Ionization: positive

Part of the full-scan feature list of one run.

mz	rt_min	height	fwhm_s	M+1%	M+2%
341.287	16.02	3.8e1	14	-	-
406.349	16.02	3.6e1	13	-	-
467.359	16.02	3.2e1	5	-	-
539.537	16.02	8.7e1	25	-	-
567.573	16.02	8.7e1	12	-	-
553.546	16.02	8.3e1	4	-	-
143.964	16.02	7.7e1	11	-	-
545.473	16.02	7.1e1	4	-	-
394.352	16.02	5.9e1	4	-	-
664.683	16.02	5.1e1	3	-	-
644.497	16.02	4.5e1	9	-	-
701.580	16.02	4.4e1	4	-	-
389.290	16.02	4.4e1	9	-	-
646.628	16.03	7.7e1	8	63	-
365.290	16.03	5.3e1	8	-	-
407.343	16.03	4.7e1	7	-	-
602.575	16.04	1.1e2	5	-	-
452.412	16.04	1.0e2	8	-	-
495.460	16.04	9.1e1	7	-	-
490.432	16.04	8.3e1	18	-	-
503.428	16.04	8.2e1	15	-	-
544.488	16.04	7.9e1	4	-	-
662.660	16.04	7.8e1	10	-	-
607.589	16.04	7.3e1	10	-	-
446.359	16.04	6.8e1	6	-	-
513.410	16.04	6.3e1	6	-	-
460.376	16.04	5.6e1	7	-	-
462.401	16.04	5.3e1	18	-	-
349.299	16.04	4.3e1	4	-	-
431.342	16.04	4.0e1	4	-	-
623.636	16.04	3.6e1	5	-	-
383.333	16.04	3.4e1	6	-	-
369.309	16.04	3.3e1	4	-	-
442.446	16.04	3.1e1	5	-	-
927.250	16.04	2.8e1	6	-	-
424.370	16.05	1.1e2	8	-	-
459.353	16.05	8.8e1	10	-	-
146.984	16.05	8.7e1	79	-	-
714.582	16.05	5.6e1	9	-	-
313.241	16.05	5.4e1	14	-	-
336.298	16.05	5.1e1	7	-	-
381.331	16.05	4.1e1	3	-	-
443.339	16.06	8.7e1	4	-	-
605.588	16.06	7.3e1	9	-	-
540.444	16.06	6.0e1	6	-	-
354.296	16.06	5.7e1	16	-	-
393.319	16.06	5.4e1	19	-	-
486.397	16.06	5.3e1	4	-	-
751.531	16.06	4.0e1	9	-	-
675.514	16.06	3.4e1	7	-	-
195.123	16.06	3.4e1	5	-	-
686.672	16.06	3.2e1	5	-	-
834.626	16.06	2.9e1	4	-	-
423.362	16.07	1.0e2	8	-	-
379.309	16.07	9.5e1	11	-	-
477.410	16.07	8.6e1	13	-	-
491.428	16.07	8.3e1	10	-	-
581.580	16.07	7.0e1	3	-	-
453.419	16.07	6.2e1	5	-	-
663.477	16.07	5.2e1	5	-	-
637.648	16.07	4.6e1	4	-	-
412.379	16.07	4.4e1	6	-	-
528.563	16.07	3.3e1	3	-	-
687.579	16.07	3.0e1	5	-	-
565.555	16.08	1.1e2	7	-	-
463.396	16.08	7.9e1	6	-	-
599.517	16.08	7.6e1	10	-	-
473.368	16.08	7.1e1	5	-	-
433.352	16.08	6.8e1	13	-	-
554.448	16.08	6.0e1	6	-	-
460.386	16.08	5.3e1	5	-	-
513.521	16.08	4.6e1	12	-	-
635.643	16.08	4.6e1	8	-	-
355.298	16.08	4.5e1	3	-	-
716.565	16.08	4.4e1	7	-	-
610.189	16.08	4.3e1	4	-	-
312.315	16.08	4.1e1	5	-	-
456.452	16.08	4.0e1	11	-	-
351.270	16.08	3.8e1	7	-	-
293.287	16.08	3.3e1	5	-	-
357.265	16.08	9.6e1	13	-	-
616.583	16.08	9.3e1	24	-	-
681.452	16.08	8.9e1	6	-	-
567.559	16.08	8.9e1	6	-	-
377.303	16.08	6.7e1	5	-	-
664.663	16.08	6.5e1	6	-	-
744.584	16.08	5.2e1	6	-	-
243.887	16.08	5.0e1	17	-	-
666.690	16.08	4.5e1	6	-	-
675.653	16.08	3.8e1	7	-	-
499.513	16.08	3.5e1	5	-	-
426.399	16.09	1.1e2	6	-	-
435.364	16.09	8.2e1	9	-	-
465.413	16.09	8.1e1	10	-	-
553.558	16.09	7.4e1	3	-	-
597.510	16.09	5.9e1	3	-	-
500.410	16.09	5.7e1	3	-	-
484.496	16.09	5.6e1	12	-	-
420.356	16.09	4.1e1	4	-	-
622.627	16.10	1.1e2	12	-	-
182.972	16.10	1.0e2	7	-	-
636.637	16.10	9.8e1	5	-	-
591.566	16.10	8.6e1	19	-	-
505.447	16.10	8.6e1	8	-	-
634.622	16.10	8.4e1	4	-	-
481.447	16.10	8.0e1	10	-	-
616.464	16.10	7.7e1	10	-	-
516.448	16.10	7.2e1	5	-	-
698.619	16.10	6.5e1	8	-	-
273.169	16.10	6.1e1	32	-	-
419.337	16.10	5.1e1	4	-	-
352.311	16.10	4.5e1	7	-	-
611.628	16.10	3.9e1	3	-	-
142.993	16.10	3.8e1	7	-	-
689.692	16.10	3.2e1	6	-	-
715.198	16.10	3.0e1	4	-	-
537.522	16.11	1.1e2	3	-	-
441.363	16.11	9.8e1	5	-	-
499.397	16.11	7.7e1	6	-	-
504.447	16.11	7.6e1	7	-	-
613.530	16.11	7.3e1	5	-	-
409.359	16.11	5.9e1	6	-	-
497.405	16.11	5.5e1	3	-	-
688.681	16.11	4.4e1	10	-	-
542.575	16.11	3.3e1	6	-	-
379.304	16.12	9.9e1	5	-	-
273.172	16.12	7.1e1	11	-	-
477.418	16.12	6.9e1	5	-	-
673.557	16.12	5.0e1	4	-	-
428.415	16.12	3.2e1	8	-	-
450.398	16.13	8.9e1	4	-	-
539.532	16.13	8.4e1	8	-	-
436.385	16.13	8.3e1	29	-	-
596.607	16.13	8.2e1	5	-	-
703.549	16.13	6.8e1	6	-	-
568.474	16.13	6.2e1	4	-	-
488.405	16.13	6.0e1	10	-	-
664.681	16.13	5.9e1	7	-	-
621.619	16.13	5.9e1	7	-	-
489.332	16.13	5.0e1	7	-	-
402.296	16.13	4.2e1	12	-	-
465.407	16.14	1.0e2	2	-	-
547.498	16.14	9.1e1	4	-	-
495.465	16.14	8.5e1	14	-	-
186.983	16.14	6.6e1	26	-	-
627.537	16.14	5.2e1	5	-	-
460.372	16.14	5.1e1	5	-	-
688.528	16.14	4.8e1	4	-	-
472.386	16.14	3.9e1	4	-	-
241.887	16.14	3.2e1	4	-	-
357.263	16.14	1.1e2	3	-	-
447.363	16.14	9.6e1	37	-	-
634.629	16.14	9.5e1	10	-	-
656.561	16.14	8.3e1	5	-	-
421.354	16.14	7.2e1	10	-	-
609.606	16.14	5.8e1	5	-	-
649.653	16.14	4.2e1	3	-	-
610.516	16.14	3.7e1	4	-	-
284.914	16.14	3.4e1	9	-	-
437.373	16.15	9.6e1	10	-	-
646.622	16.15	9.3e1	29	-	-
543.451	16.15	9.2e1	4	-	-
558.489	16.15	9.0e1	3	-	-
475.403	16.15	8.8e1	21	-	-
648.638	16.15	8.4e1	6	-	-
447.369	16.15	8.4e1	6	-	-
545.484	16.15	8.0e1	6	-	-
621.607	16.15	7.4e1	8	-	-
491.434	16.15	7.3e1	5	-	-
624.647	16.15	7.3e1	6	-	-
470.466	16.15	6.0e1	10	-	-
457.350	16.15	5.3e1	12	-	-
565.447	16.15	4.3e1	4	-	-
760.592	16.15	3.8e1	10	-	-
610.198	16.15	3.3e1	4	-	-
684.217	16.15	3.0e1	9	-	-
399.312	16.16	8.5e1	7	-	-
451.396	16.16	8.1e1	9	-	-
626.564	16.16	7.4e1	11	-	-
650.664	16.16	7.2e1	4	-	-
630.485	16.16	5.1e1	4	-	-
713.625	16.16	4.4e1	9	-	-
661.634	16.16	4.0e1	5	-	-
477.409	16.17	8.4e1	2	-	-
291.253	16.17	6.2e1	12	-	-
389.284	16.17	4.2e1	7	-	-
624.537	16.17	4.0e1	5	-	-
406.343	16.17	3.8e1	6	-	-
229.141	16.17	3.7e1	17	-	-
659.647	16.17	3.3e1	4	-	-
527.437	16.18	9.8e1	22	-	-
608.618	16.18	9.5e1	3	-	-
466.429	16.18	8.9e1	5	-	-
493.443	16.18	8.4e1	19	-	-
533.484	16.18	8.3e1	11	-	-
408.360	16.18	7.9e1	9	-	-
415.309	16.18	6.5e1	11	-	-
641.553	16.18	5.2e1	5	-	-
413.280	16.18	4.7e1	4	-	-
284.298	16.18	4.5e1	5	-	-
